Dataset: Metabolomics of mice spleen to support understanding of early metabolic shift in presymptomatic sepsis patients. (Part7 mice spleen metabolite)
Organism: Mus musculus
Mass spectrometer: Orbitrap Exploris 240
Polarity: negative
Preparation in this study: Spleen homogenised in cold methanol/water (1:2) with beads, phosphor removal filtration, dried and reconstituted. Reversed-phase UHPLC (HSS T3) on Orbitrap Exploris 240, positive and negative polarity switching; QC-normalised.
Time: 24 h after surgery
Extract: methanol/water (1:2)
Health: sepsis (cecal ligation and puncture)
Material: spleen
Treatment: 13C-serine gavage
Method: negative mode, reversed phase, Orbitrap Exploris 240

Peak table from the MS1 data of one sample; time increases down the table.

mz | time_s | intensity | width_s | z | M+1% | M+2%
372.139 | 347 | 1.2e5 | 3 | - | - | -
317.020 | 347 | 1.1e5 | 3 | - | - | -
358.071 | 347 | 9.4e4 | 3 | - | - | -
393.039 | 347 | 9.3e4 | 3 | - | - | -
477.257 | 347 | 8.7e4 | 3 | - | - | -
345.973 | 347 | 8.2e4 | 3 | - | - | -
308.988 | 347 | 8.0e4 | 3 | - | - | -
244.100 | 347 | 6.8e4 | 3 | - | - | -
342.968 | 347 | 6.6e4 | 3 | - | - | -
560.114 | 348 | 5.1e5 | 3 | - | - | -
359.974 | 348 | 5.1e5 | 3 | 1 | 37 | 62
543.108 | 348 | 4.6e5 | 3 | 1 | 33 | 33
570.142 | 348 | 3.8e5 | 3 | - | - | -
335.034 | 348 | 2.9e5 | 3 | - | - | -
325.005 | 348 | 2.4e5 | 3 | - | - | -
350.172 | 348 | 1.7e5 | 3 | - | - | -
583.150 | 348 | 1.7e5 | 3 | - | - | -
743.248 | 348 | 1.6e5 | 3 | - | - | -
376.037 | 348 | 1.5e5 | 3 | - | - | -
303.096 | 348 | 1.3e5 | 3 | - | - | -
351.078 | 348 | 1.1e5 | 3 | - | - | -
480.964 | 348 | 9.5e4 | 3 | - | - | -
337.034 | 348 | 8.8e4 | 3 | - | - | -
318.113 | 348 | 8.1e4 | 3 | - | - | -
318.029 | 348 | 8.1e4 | 3 | - | - | -
236.106 | 348 | 6.8e4 | 3 | - | - | -
548.158 | 348 | 6.3e4 | 2 | - | - | -
309.996 | 348 | 6.1e4 | 3 | - | - | -
382.101 | 349 | 2.6e5 | 3 | - | - | -
377.183 | 349 | 2.1e5 | 3 | - | - | -
386.205 | 349 | 1.9e5 | 3 | - | - | -
562.110 | 349 | 1.6e5 | 3 | - | - | -
331.141 | 349 | 1.5e5 | 3 | - | - | -
466.223 | 349 | 1.3e5 | 3 | - | - | -
323.998 | 349 | 1.2e5 | 4 | - | - | -
378.036 | 349 | 9.6e4 | 3 | - | - | -
349.102 | 349 | 9.1e4 | 3 | - | - | -
327.002 | 349 | 7.7e4 | 3 | - | - | -
403.021 | 349 | 7.5e4 | 3 | - | - | -
368.007 | 349 | 7.1e4 | 3 | - | - | -
